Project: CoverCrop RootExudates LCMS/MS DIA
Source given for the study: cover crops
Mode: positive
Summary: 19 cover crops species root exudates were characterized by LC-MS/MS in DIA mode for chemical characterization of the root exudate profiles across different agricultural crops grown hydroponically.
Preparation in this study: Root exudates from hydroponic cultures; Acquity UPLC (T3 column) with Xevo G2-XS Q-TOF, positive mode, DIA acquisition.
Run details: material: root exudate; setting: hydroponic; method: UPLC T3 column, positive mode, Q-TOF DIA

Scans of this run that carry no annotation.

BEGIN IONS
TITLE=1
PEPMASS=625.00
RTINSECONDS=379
149.024 58
207.066 55
222.128 40
229.048 30
242.191 39
254.191 41
258.222 63
265.107 38
266.192 30
268.207 100
270.222 37
305.100 49
353.230 76
441.211 70
453.116 74
461.143 38
477.304 32
479.133 37
END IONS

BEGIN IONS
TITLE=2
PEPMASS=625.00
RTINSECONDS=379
149.023 48
207.066 47
222.128 33
242.191 34
254.191 59
258.222 86
265.108 35
266.191 33
268.207 77
270.221 39
305.099 35
353.230 100
380.184 45
381.197 32
441.210 81
453.116 58
461.143 33
477.303 34
END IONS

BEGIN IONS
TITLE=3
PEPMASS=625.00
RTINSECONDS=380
135.081 27
149.024 33
207.066 33
236.144 24
242.193 24
254.191 55
258.222 94
265.107 26
266.191 37
268.207 41
270.222 38
353.230 100
380.183 82
381.192 32
441.210 40
453.117 33
461.144 25
477.303 28
END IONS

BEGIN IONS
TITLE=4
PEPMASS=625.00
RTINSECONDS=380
91.055 18
135.081 25
149.024 26
207.065 23
236.143 19
252.174 25
254.191 56
258.222 88
265.108 24
266.191 34
268.207 20
270.222 32
353.229 85
380.183 100
381.193 39
416.317 22
477.303 22
493.168 23
END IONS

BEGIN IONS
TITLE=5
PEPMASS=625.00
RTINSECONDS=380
114.092 14
121.029 19
135.081 20
149.024 38
207.066 22
252.176 24
254.191 40
258.222 58
265.108 19
266.191 31
270.223 26
353.230 47
380.184 100
381.192 29
416.316 20
439.357 18
477.304 15
493.169 28
END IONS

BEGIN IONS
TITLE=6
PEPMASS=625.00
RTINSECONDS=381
121.029 34
135.081 17
149.024 79
207.066 30
252.175 26
254.191 32
258.222 41
265.108 22
266.192 30
270.223 24
353.230 27
380.184 100
381.189 27
395.074 31
416.316 14
439.358 44
440.360 13
493.168 38
END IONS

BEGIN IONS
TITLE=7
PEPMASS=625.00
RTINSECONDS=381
121.029 42
135.081 12
149.024 100
207.066 34
252.176 22
254.191 21
258.222 23
265.108 18
266.191 19
270.222 14
380.184 64
381.189 16
395.074 69
396.077 13
439.358 71
440.361 22
453.117 11
493.169 34
END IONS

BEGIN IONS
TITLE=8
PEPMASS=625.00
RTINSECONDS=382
65.039 22
121.029 44
149.024 100
150.028 9
151.033 19
207.066 27
252.176 12
254.192 14
258.223 13
265.109 13
266.192 10
270.223 9
380.185 28
395.075 81
396.078 15
439.359 75
440.362 24
493.170 23
END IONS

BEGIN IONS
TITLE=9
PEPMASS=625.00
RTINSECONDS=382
121.029 35
149.024 92
151.033 40
207.066 26
252.175 10
254.191 13
258.223 12
265.108 11
266.192 8
270.222 9
380.184 14
395.074 90
396.078 17
437.341 8
439.358 100
440.361 31
457.367 13
493.169 21
END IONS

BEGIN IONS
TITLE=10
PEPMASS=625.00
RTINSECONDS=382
121.029 32
149.024 84
151.033 81
207.066 22
222.128 8
233.112 16
236.144 12
254.191 14
258.222 13
265.108 11
270.222 9
395.074 80
396.077 16
437.342 11
439.358 100
440.361 30
457.368 12
493.169 17
END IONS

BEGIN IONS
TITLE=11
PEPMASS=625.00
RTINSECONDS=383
121.029 21
124.022 9
149.024 53
151.033 100
207.066 15
222.128 15
233.111 19
236.144 15
254.191 14
258.222 14
270.222 11
353.230 9
395.074 39
437.341 8
439.358 69
440.361 21
457.368 8
493.169 12
END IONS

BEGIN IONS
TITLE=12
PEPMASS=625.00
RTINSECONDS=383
121.029 11
124.022 9
149.024 32
151.033 100
207.065 9
222.128 21
233.112 20
236.144 19
240.175 8
252.176 8
254.191 15
258.223 14
270.222 12
353.230 8
395.075 15
439.358 49
440.362 15
493.169 10
END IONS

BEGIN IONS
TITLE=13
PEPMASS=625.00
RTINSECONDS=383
149.024 23
151.033 100
222.128 35
233.111 22
236.144 37
237.148 10
240.175 10
252.175 12
254.191 22
258.222 22
265.108 9
266.191 11
270.222 18
437.341 9
439.357 51
440.361 15
455.226 20
493.168 15
END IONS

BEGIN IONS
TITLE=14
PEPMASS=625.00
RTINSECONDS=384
149.024 22
151.033 100
221.120 17
222.128 55
233.111 22
236.144 93
237.147 22
252.175 24
254.190 39
258.222 41
265.108 19
266.191 20
270.222 38
272.237 19
439.357 71
440.361 22
455.225 66
493.169 46
END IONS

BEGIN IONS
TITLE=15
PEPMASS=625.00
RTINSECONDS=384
149.024 20
151.033 48
221.121 18
222.128 45
236.144 100
237.147 22
252.175 31
254.191 42
258.222 45
265.108 30
266.192 21
270.222 39
272.238 38
439.357 54
441.210 31
455.225 87
456.229 18
493.168 69
END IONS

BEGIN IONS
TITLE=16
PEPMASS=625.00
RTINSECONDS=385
149.024 19
151.034 18
207.066 22
222.128 27
236.144 91
237.147 19
252.175 34
254.191 44
258.222 43
265.107 39
266.192 25
270.222 38
272.238 62
439.357 35
441.210 48
455.225 74
493.169 100
494.172 23
END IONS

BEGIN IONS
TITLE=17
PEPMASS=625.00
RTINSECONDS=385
149.024 17
207.066 21
222.128 16
236.144 69
252.175 33
254.191 35
258.222 43
265.108 39
266.191 22
270.222 40
272.238 76
423.362 20
439.357 24
441.209 43
455.225 37
493.168 100
494.171 21
521.330 16
END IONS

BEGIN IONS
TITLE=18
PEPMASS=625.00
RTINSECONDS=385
149.024 19
207.066 23
236.145 55
252.175 29
254.191 36
258.222 42
265.107 42
266.192 27
270.222 43
272.238 81
423.363 23
439.357 20
441.210 33
455.226 18
493.169 100
494.172 23
497.144 19
521.329 20
END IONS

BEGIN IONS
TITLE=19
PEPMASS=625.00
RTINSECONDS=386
135.081 23
149.023 22
207.066 25
236.143 43
240.175 22
252.175 31
254.190 49
256.207 22
258.222 63
265.107 43
266.192 38
270.222 57
272.237 88
423.361 25
469.331 28
493.168 100
497.143 29
521.329 28
END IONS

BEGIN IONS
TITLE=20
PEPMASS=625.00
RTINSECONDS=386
135.081 32
149.024 31
207.065 33
236.143 39
240.175 44
252.176 43
254.191 73
258.222 92
265.108 52
266.191 62
270.222 85
272.237 94
423.362 32
469.331 45
493.168 100
497.142 41
521.329 41
601.319 31
END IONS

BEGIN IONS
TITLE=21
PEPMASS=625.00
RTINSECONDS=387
135.080 30
172.072 30
207.066 31
240.175 52
252.175 38
254.191 72
256.207 29
258.222 100
265.107 35
266.192 69
270.222 76
272.238 65
423.361 32
469.331 33
493.168 66
497.142 33
521.330 46
601.319 40
END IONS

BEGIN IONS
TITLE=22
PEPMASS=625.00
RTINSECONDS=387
135.081 30
145.050 31
172.073 35
207.066 30
240.175 57
252.175 45
254.192 74
256.206 31
258.222 100
266.191 60
270.222 74
272.238 49
423.362 41
437.341 52
455.351 30
493.169 51
521.329 49
601.319 35
END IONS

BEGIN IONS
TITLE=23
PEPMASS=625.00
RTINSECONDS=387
145.050 40
149.023 30
240.175 55
252.175 44
254.191 71
256.207 30
258.222 94
266.192 50
268.205 34
270.222 74
272.237 31
419.331 38
423.362 50
437.341 100
439.356 44
455.352 55
493.168 53
521.329 44
END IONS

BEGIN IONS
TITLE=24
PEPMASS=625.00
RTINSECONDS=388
145.051 26
149.024 27
240.175 37
252.175 34
254.191 55
258.222 72
266.192 33
268.206 34
270.222 58
351.214 25
419.331 41
423.362 37
437.341 100
438.345 33
439.356 40
455.351 60
493.168 46
521.330 30
END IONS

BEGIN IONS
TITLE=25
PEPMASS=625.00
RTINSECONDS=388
149.024 26
182.117 37
240.175 29
252.175 36
254.190 64
258.222 77
266.192 33
268.206 38
270.222 63
303.204 35
351.214 29
419.330 37
423.361 26
437.341 100
439.356 37
455.351 55
493.169 51
521.330 28
END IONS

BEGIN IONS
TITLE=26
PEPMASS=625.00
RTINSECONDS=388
135.081 31
149.023 34
182.117 57
207.065 34
252.175 36
254.191 94
258.223 100
266.191 45
268.207 48
270.222 89
303.204 51
351.214 44
419.331 29
437.341 86
439.356 34
455.351 47
493.169 61
571.179 40
END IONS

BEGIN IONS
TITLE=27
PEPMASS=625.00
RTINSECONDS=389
135.081 35
149.024 35
161.060 37
182.118 47
207.066 35
254.191 100
258.222 97
266.191 54
268.206 48
270.222 94
303.204 44
351.214 46
437.341 53
439.356 44
455.225 38
493.169 49
569.127 40
571.178 56
END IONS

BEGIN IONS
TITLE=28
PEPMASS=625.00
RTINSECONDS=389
135.081 28
149.024 26
161.060 32
207.066 31
234.128 27
254.191 78
258.222 67
266.191 43
268.207 36
270.222 73
329.136 49
351.214 32
437.341 29
439.357 49
455.225 100
493.168 27
569.127 44
571.178 39
END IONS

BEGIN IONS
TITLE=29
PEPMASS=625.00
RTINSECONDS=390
135.081 17
149.024 17
161.060 23
207.066 19
234.128 15
254.191 39
258.222 33
265.108 19
266.191 21
268.206 16
270.222 35
272.237 13
329.136 39
439.356 31
455.225 100
456.229 22
461.141 20
569.126 22
END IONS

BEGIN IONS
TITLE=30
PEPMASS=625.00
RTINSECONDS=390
135.081 13
149.024 16
161.060 21
207.066 15
234.128 11
252.175 10
254.191 27
258.222 25
265.108 19
266.191 15
268.207 12
270.222 27
329.136 42
439.357 23
455.225 100
456.229 22
461.142 26
569.126 11
END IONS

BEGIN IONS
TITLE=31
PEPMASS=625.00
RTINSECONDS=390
91.054 13
135.081 17
149.024 21
161.060 24
207.066 23
240.175 13
252.175 15
254.190 28
258.222 26
265.108 29
266.192 16
270.222 31
272.237 14
329.136 58
439.356 21
455.225 100
456.228 22
461.141 46
END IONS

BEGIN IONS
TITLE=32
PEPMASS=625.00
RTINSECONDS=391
135.081 25
149.024 43
161.060 37
207.066 39
240.175 20
252.175 26
254.191 43
258.221 40
265.107 58
266.191 31
270.222 51
272.237 25
313.105 26
329.136 100
439.356 30
455.225 96
456.230 22
461.142 95
END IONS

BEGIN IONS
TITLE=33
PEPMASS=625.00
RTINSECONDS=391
91.055 25
105.034 27
135.081 25
149.024 41
161.060 28
207.066 44
252.175 22
254.192 51
258.222 43
265.108 62
266.192 34
270.222 54
272.238 25
313.106 35
329.136 100
439.357 35
455.226 48
461.142 99
END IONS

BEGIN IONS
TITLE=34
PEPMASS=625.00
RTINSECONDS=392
105.034 23
135.081 21
149.024 39
207.066 43
254.191 53
256.206 22
258.222 43
265.108 63
266.191 33
270.222 50
272.237 24
280.207 32
313.105 39
329.136 81
439.357 33
453.336 36
461.142 100
462.146 21
END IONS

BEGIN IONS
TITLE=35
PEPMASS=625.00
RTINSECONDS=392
105.034 16
149.024 38
207.066 45
254.191 40
256.206 19
258.222 38
265.107 62
266.192 26
270.222 42
272.237 20
280.207 65
313.106 30
329.137 43
439.357 21
453.336 46
461.142 100
462.146 22
471.347 19
END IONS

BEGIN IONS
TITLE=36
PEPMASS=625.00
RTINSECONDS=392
149.024 30
207.065 39
252.175 14
254.191 26
256.206 14
258.222 26
265.108 60
266.191 15
270.222 28
272.238 15
280.207 74
281.210 17
313.106 14
329.137 15
453.336 34
461.142 100
462.146 20
471.347 15
END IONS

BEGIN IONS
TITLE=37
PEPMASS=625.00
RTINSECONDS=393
149.024 27
207.066 36
229.047 11
252.175 12
254.191 18
256.206 10
258.222 17
265.107 53
266.192 11
268.206 9
270.222 18
272.238 10
280.206 57
281.210 12
453.115 10
453.336 19
461.142 100
462.146 20
END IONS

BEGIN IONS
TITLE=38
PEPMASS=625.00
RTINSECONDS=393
149.024 22
207.065 30
229.048 9
252.175 11
254.191 15
258.222 12
265.108 54
266.111 8
266.193 9
268.206 9
270.222 15
272.237 8
280.207 36
373.219 7
453.116 8
453.336 9
461.142 100
462.145 20
END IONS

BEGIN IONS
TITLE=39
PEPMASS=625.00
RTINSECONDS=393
135.081 7
149.024 20
189.055 7
207.066 29
252.176 10
254.191 13
258.222 11
265.108 54
266.111 8
266.192 10
268.206 12
270.222 14
272.237 8
280.206 19
373.220 9
461.142 100
462.146 22
565.355 7
END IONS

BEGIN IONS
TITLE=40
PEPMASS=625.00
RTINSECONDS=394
135.081 9
149.024 21
207.066 29
252.176 9
254.191 13
258.223 11
265.107 53
266.111 9
266.192 12
268.207 12
270.222 14
272.237 9
280.206 12
373.221 14
461.142 100
462.145 21
565.356 9
569.127 11
END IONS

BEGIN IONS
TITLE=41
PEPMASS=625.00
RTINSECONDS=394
135.081 10
149.024 21
207.066 33
254.191 14
258.222 12
265.107 53
266.111 9
266.193 15
268.207 14
270.222 17
272.237 12
317.220 9
367.135 9
373.221 19
445.315 9
461.142 100
462.146 20
569.127 20
END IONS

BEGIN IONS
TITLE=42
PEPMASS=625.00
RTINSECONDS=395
114.091 9
135.081 10
145.050 10
149.024 24
207.066 35
229.048 9
254.191 17
258.223 12
265.107 54
266.192 16
268.207 14
270.221 17
272.238 12
373.220 22
423.362 15
461.142 100
462.145 21
569.126 22
END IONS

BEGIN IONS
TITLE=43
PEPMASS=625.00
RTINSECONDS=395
145.050 15
149.023 24
207.066 33
254.192 16
258.222 11
265.107 55
266.192 15
268.206 11
270.221 14
272.237 11
282.222 18
373.220 22
416.316 15
423.362 23
461.141 100
462.145 21
569.127 16
620.425 18
END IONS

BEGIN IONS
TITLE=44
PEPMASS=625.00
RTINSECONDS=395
145.050 14
149.024 22
207.065 31
254.193 15
258.222 9
265.108 55
266.191 12
268.207 10
270.222 12
272.238 9
282.222 37
348.214 10
373.220 22
416.316 20
423.362 22
461.142 100
462.146 20
620.424 25
END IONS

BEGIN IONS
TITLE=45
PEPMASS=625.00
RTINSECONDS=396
145.050 10
149.024 21
207.066 30
254.195 15
258.223 8
265.108 54
266.192 11
270.222 12
282.222 48
283.226 10
348.215 10
373.219 22
416.316 19
423.362 16
461.142 100
462.146 21
620.425 24
621.428 8
END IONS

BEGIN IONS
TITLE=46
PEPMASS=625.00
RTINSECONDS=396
149.024 21
207.066 29
252.175 12
254.195 14
258.222 9
265.108 53
266.192 11
268.207 10
270.222 12
272.237 10
282.222 49
283.226 11
373.220 25
416.317 13
423.362 10
461.142 100
462.146 21
620.425 19
END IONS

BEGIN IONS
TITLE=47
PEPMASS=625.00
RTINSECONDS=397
114.092 9
149.024 21
207.066 31
236.144 18
252.176 21
254.195 15
258.222 11
265.108 52
266.193 13
268.207 12
270.221 14
272.237 14
282.222 38
283.226 9
373.220 26
461.142 100
462.146 21
620.424 12
END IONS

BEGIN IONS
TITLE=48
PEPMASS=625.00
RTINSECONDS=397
114.092 11
135.081 10
149.023 23
207.066 31
236.144 33
252.175 28
254.192 17
258.222 14
265.107 54
266.192 19
268.207 16
270.222 17
272.238 25
282.222 29
373.219 34
461.142 100
462.145 22
620.425 11
END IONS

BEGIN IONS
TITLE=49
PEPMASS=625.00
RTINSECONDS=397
114.091 14
149.023 26
207.066 35
236.144 46
252.175 30
254.192 24
258.222 18
265.107 55
266.192 30
268.207 18
270.221 23
272.238 35
282.222 18
284.237 13
373.219 38
461.141 100
462.145 22
620.424 22
END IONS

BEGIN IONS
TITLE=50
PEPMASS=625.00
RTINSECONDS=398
114.092 16
135.081 16
149.023 27
207.066 34
236.144 48
252.175 27
254.191 33
258.222 22
265.107 52
266.192 44
268.206 21
270.222 29
272.238 39
373.220 41
461.142 100
462.146 20
620.425 53
621.429 18
END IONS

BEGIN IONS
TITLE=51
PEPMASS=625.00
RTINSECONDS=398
149.024 28
207.066 34
236.144 35
252.175 23
254.191 37
258.223 22
265.107 54
266.192 53
268.207 26
270.222 30
272.237 39
284.236 20
373.220 37
447.293 19
461.142 100
462.146 22
620.425 64
621.428 23
END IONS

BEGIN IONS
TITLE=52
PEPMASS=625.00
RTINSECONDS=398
149.024 27
207.066 34
236.144 23
252.175 22
254.190 31
258.222 18
265.107 50
266.192 50
268.206 27
270.222 28
272.237 33
284.235 20
373.220 25
447.292 26
461.142 100
462.145 20
507.340 24
620.425 50
END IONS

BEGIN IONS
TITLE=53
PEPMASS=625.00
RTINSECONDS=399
122.060 21
149.024 27
161.060 22
207.066 32
252.174 21
254.191 28
265.108 54
266.194 45
268.207 32
270.222 25
272.237 29
284.236 23
421.347 21
447.292 29
461.142 100
462.146 22
507.340 38
620.424 27
END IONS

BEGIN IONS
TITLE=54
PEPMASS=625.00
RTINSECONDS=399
122.061 26
149.024 25
161.060 28
207.065 33
252.175 21
254.191 26
265.108 54
266.194 38
268.207 38
270.222 29
272.237 31
284.237 23
421.347 44
439.358 25
447.292 34
461.142 100
462.146 22
507.340 38
END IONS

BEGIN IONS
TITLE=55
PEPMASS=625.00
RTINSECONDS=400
122.061 24
149.024 27
161.060 34
207.066 34
254.191 28
265.108 52
266.194 36
268.207 47
270.222 31
272.238 43
284.237 27
303.168 30
421.347 82
439.358 53
447.293 53
461.143 100
507.340 27
557.221 35
END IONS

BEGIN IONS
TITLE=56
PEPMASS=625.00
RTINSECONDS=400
149.024 20
161.059 23
207.065 24
254.191 34
265.108 33
266.193 31
268.206 41
270.222 31
272.238 50
284.237 23
303.168 41
421.346 83
422.350 27
439.357 48
447.293 66
461.142 63
557.221 100
558.225 26
END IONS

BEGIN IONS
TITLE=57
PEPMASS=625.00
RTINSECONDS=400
254.191 23
265.108 11
266.193 15
268.207 18
270.222 17
272.238 33
281.100 9
284.237 12
303.168 22
367.135 11
421.347 33
422.350 9
439.357 22
447.293 46
448.297 9
461.142 18
557.221 100
558.224 25
END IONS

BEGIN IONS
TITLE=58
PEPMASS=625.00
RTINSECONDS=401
254.191 15
266.192 8
268.207 10
270.222 10
272.238 26
281.100 9
282.222 7
284.237 7
303.168 11
367.136 10
421.347 13
439.357 9
447.293 38
448.296 8
453.173 6
461.143 7
557.221 100
558.224 25
END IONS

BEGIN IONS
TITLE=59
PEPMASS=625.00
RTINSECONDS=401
254.191 12
266.191 7
268.206 8
270.221 9
272.237 23
281.100 9
282.222 11
284.237 6
367.135 10
375.301 7
385.147 6
421.347 6
447.293 39
448.296 9
453.173 6
557.221 100
558.223 25
573.193 6
END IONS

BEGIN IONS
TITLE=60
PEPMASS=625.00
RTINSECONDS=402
135.081 6
248.144 6
254.191 10
266.193 8
268.208 9
270.222 10
272.237 23
281.100 8
282.222 20
284.237 8
367.136 10
375.301 7
385.146 6
447.293 57
448.296 12
453.173 6
557.221 100
558.224 24
END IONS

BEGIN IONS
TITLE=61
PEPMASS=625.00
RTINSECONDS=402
114.092 7
135.081 8
248.144 11
254.191 14
258.222 7
266.192 10
268.208 11
270.222 13
272.237 22
282.222 24
284.237 13
313.189 9
423.361 8
447.293 100
448.296 22
502.206 6
557.221 48
558.224 12
END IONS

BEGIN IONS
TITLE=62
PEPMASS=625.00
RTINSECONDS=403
114.092 6
135.081 6
207.066 6
248.144 9
254.192 13
258.222 6
266.192 9
268.206 9
270.222 10
272.238 19
282.221 13
284.237 12
313.189 8
423.361 6
447.293 100
448.296 21
502.205 6
557.220 16
END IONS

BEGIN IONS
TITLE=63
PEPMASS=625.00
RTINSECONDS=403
114.092 5
135.081 6
207.066 6
242.191 5
248.144 6
254.192 11
258.222 5
266.192 10
268.207 9
270.222 9
272.238 15
282.223 7
284.237 10
407.288 5
423.361 5
447.293 100
448.297 23
502.206 8
END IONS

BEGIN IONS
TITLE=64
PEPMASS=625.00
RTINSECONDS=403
135.080 5
145.050 5
149.024 4
207.065 6
242.191 5
254.192 10
258.222 5
266.192 9
268.206 10
270.222 8
272.238 14
284.237 10
407.367 10
423.362 7
447.293 100
448.296 22
489.340 6
502.205 7
END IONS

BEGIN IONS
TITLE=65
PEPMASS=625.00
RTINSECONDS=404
135.081 5
145.050 5
207.066 5
242.190 5
254.191 7
256.207 4
266.192 9
268.206 12
270.222 7
272.238 13
284.237 9
407.367 11
423.362 7
447.293 100
448.297 21
489.340 4
502.204 5
520.372 5
END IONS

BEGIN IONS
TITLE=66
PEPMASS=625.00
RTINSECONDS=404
135.081 5
207.066 5
242.191 5
248.143 4
254.192 6
256.206 5
266.191 10
268.207 15
270.221 6
272.238 13
284.238 9
331.235 6
407.368 8
423.361 7
437.341 5
447.293 100
448.296 22
502.205 4
END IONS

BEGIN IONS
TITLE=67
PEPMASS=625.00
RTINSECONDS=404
207.066 5
210.148 5
242.191 4
248.142 5
254.191 6
256.206 6
266.191 11
268.206 17
270.221 7
272.238 14
284.237 10
287.173 10
331.235 12
407.367 5
423.362 5
437.341 10
447.292 100
448.296 21
END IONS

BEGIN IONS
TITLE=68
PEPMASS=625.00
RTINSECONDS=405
135.081 4
210.149 6
254.191 6
256.207 7
266.192 11
268.206 17
270.222 7
272.238 16
279.094 5
284.237 11
287.174 28
288.177 5
331.236 18
437.341 15
438.345 4
447.293 100
448.296 21
455.351 5
END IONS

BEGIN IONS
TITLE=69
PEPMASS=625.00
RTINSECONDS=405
210.148 6
254.191 7
256.206 6
266.191 11
268.207 16
270.221 8
272.238 18
282.222 5
284.237 11
286.253 5
287.174 51
288.177 9
331.236 17
437.341 15
438.345 5
447.293 100
448.296 22
455.351 5
END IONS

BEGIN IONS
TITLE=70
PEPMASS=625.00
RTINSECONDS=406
135.081 5
207.066 6
210.148 5
254.190 9
256.207 6
266.191 11
268.207 13
270.222 8
272.237 18
282.223 5
284.238 13
286.253 6
287.173 76
288.177 13
331.236 12
437.340 12
447.293 100
448.296 22
END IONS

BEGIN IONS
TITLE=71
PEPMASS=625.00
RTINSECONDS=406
149.024 8
207.065 8
254.191 12
265.108 12
266.192 13
268.207 13
270.222 9
272.238 22
284.238 16
286.253 7
287.174 84
288.177 13
289.187 6
437.341 7
447.293 100
448.296 22
495.303 8
511.158 21
END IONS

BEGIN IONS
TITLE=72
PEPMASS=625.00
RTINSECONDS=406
149.024 20
207.065 17
242.191 8
254.191 16
265.108 34
266.191 14
268.207 15
270.222 11
272.238 27
284.237 20
287.174 70
288.176 11
289.187 8
447.293 100
448.296 23
495.299 10
511.158 77
512.162 20
END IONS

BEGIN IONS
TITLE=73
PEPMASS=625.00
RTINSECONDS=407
149.024 22
207.066 17
242.192 5
254.191 10
265.108 39
266.112 6
266.192 8
268.206 9
270.222 6
272.238 16
284.237 12
287.174 21
447.293 48
448.297 10
470.363 5
511.158 100
512.161 26
513.164 5
END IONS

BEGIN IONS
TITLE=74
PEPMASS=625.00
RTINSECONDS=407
149.024 21
207.065 16
254.191 7
265.108 39
266.111 6
266.191 5
268.207 5
272.238 11
284.237 8
287.090 3
287.173 5
447.293 25
448.296 5
491.318 3
511.158 100
512.161 25
513.164 5
527.133 4
END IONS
